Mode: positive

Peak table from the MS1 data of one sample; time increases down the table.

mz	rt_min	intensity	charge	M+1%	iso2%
102.092	2.40	2.5e1	-	-	-
215.142	2.42	3.8e1	-	-	-
305.128	2.43	4.0e1	-	-	-
169.048	2.44	5.1e1	-	-	-
111.019	2.44	1.5e1	-	-	-
128.953	2.44	3.0e1	-	-	-
281.112	2.45	2.8e1	-	-	-
138.058	2.46	1.7e1	-	-	-
130.970	2.47	3.3e1	-	-	-
155.005	2.49	1.8e1	-	-	-
116.072	2.49	3.5e1	-	-	-
349.996	2.50	6.9e1	-	-	-
219.969	2.51	4.1e1	-	-	-
304.155	2.51	2.0e1	-	-	-
120.348	2.55	6.0e1	-	-	-
107.049	2.55	3.8e1	-	-	-
132.054	2.55	2.2e1	-	-	-
215.138	2.55	1.8e1	-	-	-
103.054	2.55	6.9e1	-	-	-
137.060	2.58	6.5e1	-	-	-
128.954	2.58	2.5e1	-	-	-
434.167	2.59	6.0e1	1	45	-
179.067	2.59	4.7e1	-	-	-
130.965	2.59	3.3e1	-	-	-
745.379	2.60	4.4e1	-	-	-
338.107	2.60	3.8e1	-	-	-
288.193	2.60	2.7e1	-	-	-
102.095	2.60	1.9e1	-	-	-
114.969	2.60	1.4e1	-	-	-
452.170	2.60	2.6e1	-	-	-
111.018	2.60	1.6e1	-	-	-
128.951	2.61	3.3e1	-	-	-
332.182	2.62	3.6e1	-	-	-
369.998	2.64	5.7e1	-	-	-
155.037	2.64	3.3e1	-	-	-
215.140	2.64	1.7e1	-	-	-
227.105	2.65	3.3e1	-	-	-
137.024	2.65	1.9e1	-	-	-
261.043	2.66	4.3e1	-	-	-
157.136	2.66	1.8e1	-	-	-
186.958	2.66	2.2e1	-	-	-
165.059	2.67	3.6e1	-	-	-
391.223	2.67	1.6e1	-	-	-
123.044	2.68	2.7e1	-	-	-
332.187	2.68	1.4e1	-	-	-
221.125	2.71	6.8e1	1	19	-
141.959	2.71	5.0e1	-	-	-
242.101	2.71	5.0e1	-	-	-
114.969	2.71	1.4e1	-	-	-
128.954	2.71	3.9e1	-	-	-
158.077	2.71	2.0e1	-	-	-
132.100	2.72	2.3e1	-	-	-
173.131	2.73	3.1e1	-	-	-
111.019	2.73	1.8e1	-	-	-
201.127	2.74	3.8e1	-	-	-
186.961	2.74	2.2e1	-	-	-
279.138	2.75	7.2e1	-	-	-
251.068	2.75	2.1e1	-	-	-
246.146	2.76	5.9e1	-	-	-
114.973	2.76	1.5e1	-	-	-
259.043	2.78	5.4e1	-	-	-
243.135	2.78	4.3e1	-	-	-
516.238	2.78	3.4e1	-	-	-
322.214	2.79	3.5e1	-	-	-
113.965	2.80	5.0e1	-	-	-
223.108	2.80	2.4e1	-	-	-
186.958	2.80	2.4e1	-	-	-
422.158	2.81	2.2e1	-	-	-
141.961	2.82	6.5e1	-	-	-
130.968	2.82	3.9e1	-	-	-
102.094	2.82	2.4e1	-	-	-
346.201	2.83	3.4e1	-	-	-
102.090	2.83	1.6e1	-	-	-
220.049	2.83	1.6e1	-	-	-
275.024	2.84	2.1e1	-	-	-
157.134	2.84	1.9e1	-	-	-
132.100	2.85	4.1e1	-	-	-
159.031	2.85	3.6e1	-	-	-
254.097	2.85	2.0e1	-	-	-
189.124	2.87	5.6e1	-	-	-
143.121	2.88	2.1e1	-	-	-
235.145	2.89	4.5e1	-	-	-
363.171	2.90	4.4e1	-	-	-
247.125	2.91	4.7e1	-	-	-
335.112	2.93	5.6e1	-	-	-
342.213	2.93	5.0e1	-	-	-
135.105	2.93	4.5e1	-	-	-
111.020	2.93	2.4e1	-	-	-
128.951	2.95	3.8e1	-	-	-
332.222	2.96	3.4e1	-	-	-
128.955	2.96	3.1e1	-	-	-
141.961	3.00	5.1e1	-	-	-
375.192	3.02	1.5e1	-	-	-
206.044	3.07	3.2e1	-	-	-
198.002	3.08	3.1e1	-	-	-
318.162	3.10	2.2e1	-	-	-
274.182	3.10	2.1e1	-	-	-
309.154	3.11	1.8e1	-	-	-
348.179	3.11	1.7e1	-	-	-
141.958	3.12	5.6e1	-	-	-
265.156	3.13	5.4e1	-	-	-
113.966	3.14	5.4e1	-	-	-
158.962	3.15	7.3e1	-	-	-
102.092	3.15	2.3e1	-	-	-
320.170	3.15	1.9e1	-	-	-
700.154	3.15	4.3e1	-	-	-
115.967	3.15	1.4e1	-	-	-
116.072	3.16	1.7e1	-	-	-
114.970	3.16	1.4e1	-	-	-
159.092	3.19	2.7e1	-	-	-
192.068	3.19	2.4e1	-	-	-
146.061	3.20	5.8e1	-	-	-
303.150	3.20	3.8e1	-	-	-
209.087	3.20	1.8e1	-	-	-
190.081	3.20	2.7e1	-	-	-
249.076	3.22	4.1e1	-	-	-
102.093	3.23	1.9e1	-	-	-
166.087	3.24	3.0e1	-	-	-
302.124	3.24	2.2e1	-	-	-
342.204	3.28	1.8e1	-	-	-
186.962	3.29	2.2e1	-	-	-
171.067	3.32	3.5e1	-	-	-
259.117	3.32	1.6e1	-	-	-
265.152	3.33	5.2e1	-	-	-
130.967	3.33	4.3e1	-	-	-
102.090	3.33	2.0e1	-	-	-
111.020	3.34	2.3e1	-	-	-
227.170	3.34	2.3e1	-	-	-
265.156	3.35	5.5e1	-	-	-
581.158	3.37	4.4e1	-	-	-
731.180	3.37	2.9e1	-	-	-
743.211	3.37	2.3e1	-	-	-
114.092	3.37	2.3e1	-	-	-
570.920	3.40	1.4e1	-	-	-
111.023	3.43	2.3e1	-	-	-
186.955	3.44	2.6e1	-	-	-
113.964	3.46	6.0e1	-	-	-
307.177	3.46	5.0e1	-	-	-
303.152	3.46	3.4e1	-	-	-
321.152	3.46	2.1e1	-	-	-
265.154	3.47	2.4e1	-	-	-
141.960	3.48	5.4e1	-	-	-
279.138	3.48	5.8e1	-	-	-
111.982	3.48	1.7e1	-	-	-
130.966	3.49	3.2e1	-	-	-
100.509	3.49	1.3e1	-	-	-
583.169	3.50	5.7e1	-	-	-
128.952	3.50	4.1e1	-	-	-
158.002	3.53	1.6e1	-	-	-
594.812	3.55	4.2e1	-	-	-
130.970	3.55	3.4e1	-	-	-
363.111	3.55	3.1e1	-	-	-
370.208	3.55	2.5e1	-	-	-
245.186	3.58	4.6e1	-	-	-
155.002	3.59	2.0e1	-	-	-
147.046	3.59	1.7e1	-	-	-
607.606	3.60	7.0e1	-	-	-
680.072	3.60	3.6e1	-	-	-
603.133	3.60	3.6e1	-	-	-
1794.374	3.60	3.0e1	-	-	-
629.140	3.60	2.0e1	-	-	-
597.145	3.61	4.6e1	-	-	-
595.146	3.61	1.8e1	-	-	-
544.031	3.61	1.8e1	-	-	-
586.288	3.61	1.6e1	-	-	-
693.083	3.62	6.8e1	-	-	-
437.195	3.62	1.7e1	-	-	-
440.188	3.63	2.5e1	-	-	-
309.140	3.64	1.4e1	-	-	-
113.968	3.65	5.1e1	-	-	-
295.169	3.66	7.1e1	-	-	-
727.220	3.66	6.4e1	-	-	-
141.959	3.66	5.3e1	-	-	-
328.226	3.66	1.6e1	-	-	-
565.159	3.67	3.0e1	-	-	-
431.100	3.67	1.5e1	-	-	-
452.176	3.68	4.1e1	-	-	-
110.020	3.68	1.5e1	-	-	-
757.211	3.68	1.4e1	-	-	-
616.274	3.70	2.0e1	-	-	-
317.229	3.70	1.9e1	-	-	-
255.122	3.71	3.2e1	-	-	-
728.209	3.74	1.6e1	-	-	-
130.966	3.75	3.6e1	-	-	-
102.092	3.75	2.1e1	-	-	-
112.016	3.75	1.4e1	-	-	-
727.193	3.75	4.1e1	-	-	-
667.841	3.75	2.2e1	2	73	-
637.128	3.76	1.9e1	-	-	-
245.184	3.77	4.4e1	-	-	-
743.214	3.78	6.6e1	-	-	-
451.121	3.78	3.6e1	-	-	-
667.103	3.78	2.0e1	-	-	-
201.125	3.78	1.5e1	-	-	-
332.221	3.79	2.3e1	-	-	-
154.997	3.79	2.0e1	-	-	-
159.101	3.79	1.5e1	-	-	-
607.611	3.80	6.8e1	-	-	-
597.150	3.81	6.5e1	-	-	-
680.072	3.81	6.2e1	-	-	-
603.133	3.81	4.7e1	-	-	-
581.369	3.81	2.4e1	-	-	-
609.605	3.81	1.9e1	-	-	-
607.105	3.81	1.5e1	-	-	-
177.053	3.82	2.2e1	-	-	-
924.635	3.82	1.6e1	-	-	-
629.137	3.83	1.4e1	-	-	-
406.169	3.84	6.8e1	-	-	-
634.056	3.84	5.8e1	-	-	-
473.259	3.84	3.1e1	-	-	-
1214.221	3.85	6.2e1	-	-	-
431.263	3.85	2.1e1	-	-	-
338.547	3.86	2.7e1	-	-	-
186.956	3.86	1.6e1	-	-	-
288.196	3.86	3.6e1	-	-	-
302.211	3.86	3.5e1	-	-	-
461.113	3.86	2.2e1	-	-	-
189.128	3.86	2.1e1	-	-	-
600.110	3.87	3.9e1	2	68	-
601.110	3.87	2.8e1	-	-	-
565.380	3.87	2.5e1	-	-	-
1709.451	3.88	7.0e1	-	-	-
567.461	3.88	2.3e1	-	-	-
723.082	3.91	6.0e1	-	-	-
1175.328	3.91	5.0e1	-	-	-
1785.463	3.91	4.3e1	-	-	-
209.153	3.92	5.9e1	-	-	-
385.131	3.92	3.3e1	-	-	-
626.155	3.92	1.6e1	-	-	-
612.916	3.92	7.0e1	-	-	-
635.140	3.92	1.8e1	-	-	-
627.161	3.93	6.3e1	-	-	-
447.095	3.93	5.9e1	-	-	-
754.060	3.93	3.3e1	-	-	-
333.043	3.94	2.5e1	-	-	-
662.069	3.94	2.4e1	-	-	-
447.243	3.94	1.6e1	-	-	-
640.276	3.96	5.1e1	-	-	-
102.097	3.97	1.6e1	-	-	-
158.964	3.97	6.6e1	-	-	-
177.056	3.97	2.1e1	-	-	-
141.963	3.98	5.3e1	-	-	-
186.958	3.98	3.0e1	-	-	-
341.142	3.98	1.4e1	-	-	-
394.199	3.99	2.3e1	-	-	-
113.965	4.00	4.7e1	-	-	-
632.638	4.00	2.5e1	-	-	-
191.144	4.02	6.3e1	-	-	-
130.969	4.02	3.4e1	-	-	-
155.002	4.02	1.9e1	-	-	-
424.112	4.02	1.5e1	-	-	-
128.953	4.03	3.7e1	-	-	-
660.806	4.03	3.2e1	-	-	-
411.200	4.03	1.6e1	-	-	-
403.259	4.03	2.9e1	-	-	-
661.316	4.03	2.9e1	-	-	-
352.185	4.03	2.1e1	-	-	-
155.068	4.03	1.8e1	-	-	-
111.020	4.04	2.9e1	-	-	-
569.174	4.05	3.7e1	-	-	-
452.224	4.05	3.3e1	-	-	-
618.067	4.06	4.6e1	-	-	-
451.131	4.06	4.2e1	-	-	-
956.139	4.07	6.6e1	-	-	-
102.091	4.08	1.5e1	-	-	-
304.169	4.08	5.0e1	-	-	-
788.229	4.09	4.9e1	-	-	-
581.157	4.09	3.9e1	-	-	-
643.167	4.10	1.4e1	-	-	-
313.087	4.11	1.5e1	-	-	-
447.095	4.13	5.5e1	-	-	-
503.036	4.13	2.2e1	-	-	-
159.101	4.14	5.3e1	-	-	-
589.282	4.14	1.5e1	-	-	-
587.134	4.14	5.7e1	-	-	-
565.713	4.15	4.3e1	-	-	-
445.120	4.15	3.9e1	-	-	-
603.108	4.15	3.2e1	-	-	-
620.066	4.15	2.0e1	-	-	-
592.614	4.16	4.1e1	-	-	-
1748.394	4.16	3.2e1	-	-	-
1696.500	4.16	3.1e1	-	-	-
956.131	4.16	2.9e1	-	-	-
569.302	4.16	2.9e1	-	-	-
1746.383	4.16	2.6e1	-	-	-
1151.290	4.17	3.8e1	1	86	51
330.547	4.17	2.6e1	-	-	-
659.101	4.17	1.7e1	-	-	-
303.151	4.18	1.9e1	-	-	-
181.052	4.19	6.8e1	-	-	-
102.092	4.20	2.0e1	-	-	-
634.228	4.21	5.3e1	-	-	-
111.017	4.21	2.8e1	-	-	-
128.951	4.22	4.1e1	-	-	-
130.968	4.22	3.7e1	-	-	-
757.222	4.23	6.3e1	1	49	-
332.120	4.25	3.7e1	-	-	-
237.194	4.25	6.3e1	-	-	-
141.962	4.25	4.6e1	-	-	-
112.013	4.25	1.6e1	-	-	-
1836.420	4.28	4.5e1	1	134	-
552.316	4.29	6.6e1	-	-	-
594.148	4.29	4.5e1	-	-	-
1212.333	4.29	3.2e1	-	-	-
1246.247	4.29	3.1e1	-	-	-
1227.289	4.29	2.2e1	-	-	-
618.164	4.29	2.2e1	-	-	-
536.226	4.30	4.8e1	-	-	-
1211.310	4.30	3.9e1	-	-	-
529.050	4.30	3.5e1	-	-	-
619.128	4.30	2.0e1	-	-	-
617.140	4.30	6.7e1	-	-	-
651.090	4.30	5.1e1	-	-	-
593.149	4.33	4.3e1	-	-	-
130.969	4.34	4.4e1	-	-	-
578.170	4.34	1.9e1	-	-	-
679.342	4.35	1.7e1	-	-	-
608.950	4.36	2.0e1	-	-	-
355.103	4.37	2.6e1	-	-	-
154.997	4.37	1.6e1	-	-	-
472.034	4.37	1.6e1	-	-	-
197.081	4.38	6.5e1	-	-	-
105.034	4.38	6.0e1	-	-	-
779.187	4.38	3.6e1	-	-	-
1566.311	4.38	2.3e1	-	-	-
1513.400	4.39	6.5e1	-	-	-
433.124	4.39	3.0e1	-	-	-
758.853	4.39	2.9e1	-	-	-
537.226	4.39	1.8e1	-	-	-
1381.376	4.41	5.5e1	-	-	-
1573.404	4.41	6.0e1	-	-	-
647.162	4.41	5.6e1	-	-	-
1465.304	4.41	3.6e1	-	-	-
1467.294	4.41	2.0e1	-	-	-
1875.536	4.41	1.6e1	-	-	-
683.087	4.41	1.4e1	-	-	-
820.217	4.42	3.7e1	-	-	-
657.176	4.42	2.8e1	-	-	-
340.051	4.42	2.2e1	-	-	-
651.639	4.42	2.1e1	-	-	-
801.189	4.43	4.4e1	1	67	-
219.104	4.43	4.1e1	-	-	-
235.186	4.43	3.8e1	-	-	-
1271.325	4.43	2.8e1	-	-	-
768.088	4.43	1.6e1	-	-	-
786.189	4.44	4.3e1	-	-	-
559.061	4.44	3.1e1	-	-	-
803.214	4.44	1.5e1	-	-	-
804.435	4.45	3.0e1	-	-	-
804.778	4.45	2.0e1	-	-	-
468.242	4.46	3.9e1	-	-	-
112.016	4.46	1.6e1	-	-	-
737.741	4.48	2.1e1	-	-	-
737.077	4.49	5.7e1	-	-	-
496.216	4.50	3.9e1	-	-	-
773.216	4.50	1.5e1	-	-	-
515.237	4.51	2.8e1	-	-	-
102.091	4.51	2.7e1	-	-	-
339.077	4.51	2.2e1	-	-	-
401.154	4.51	1.9e1	-	-	-
115.968	4.52	1.4e1	-	-	-
593.158	4.53	5.7e1	-	-	-
128.953	4.53	4.3e1	-	-	-
141.960	4.55	6.3e1	-	-	-
788.215	4.58	5.1e1	-	-	-
316.227	4.58	3.7e1	-	-	-
302.209	4.59	4.7e1	-	-	-
565.147	4.61	2.2e1	-	-	-
163.135	4.62	5.3e1	-	-	-
370.246	4.62	5.2e1	-	-	-
597.172	4.62	2.2e1	-	-	-
112.017	4.62	1.5e1	-	-	-
107.075	4.62	1.4e1	-	-	-
356.226	4.63	3.9e1	-	-	-
102.089	4.63	2.3e1	-	-	-
233.085	4.63	5.2e1	-	-	-
358.148	4.64	5.9e1	-	-	-
468.247	4.64	4.6e1	-	-	-
137.059	4.65	4.8e1	-	-	-
539.224	4.65	2.9e1	-	-	-
102.093	4.65	2.8e1	-	-	-
155.002	4.65	2.0e1	-	-	-
609.184	4.67	6.9e1	1	47	-
759.211	4.68	5.3e1	-	-	-
545.208	4.68	1.8e1	-	-	-
541.242	4.69	1.7e1	-	-	-
316.038	4.71	2.1e1	-	-	-
186.962	4.72	2.5e1	-	-	-
735.908	4.74	2.4e1	-	-	-
128.952	4.76	3.8e1	-	-	-
113.965	4.77	6.2e1	-	-	-
625.188	4.77	5.2e1	-	-	-
578.151	4.78	3.5e1	-	-	-
110.016	4.78	1.8e1	-	-	-
578.169	4.79	3.6e1	-	-	-
186.960	4.79	3.1e1	-	-	-
115.968	4.81	1.5e1	-	-	-
141.958	4.82	6.1e1	-	-	-
207.072	4.82	3.5e1	-	-	-
758.697	4.82	2.8e1	-	-	-
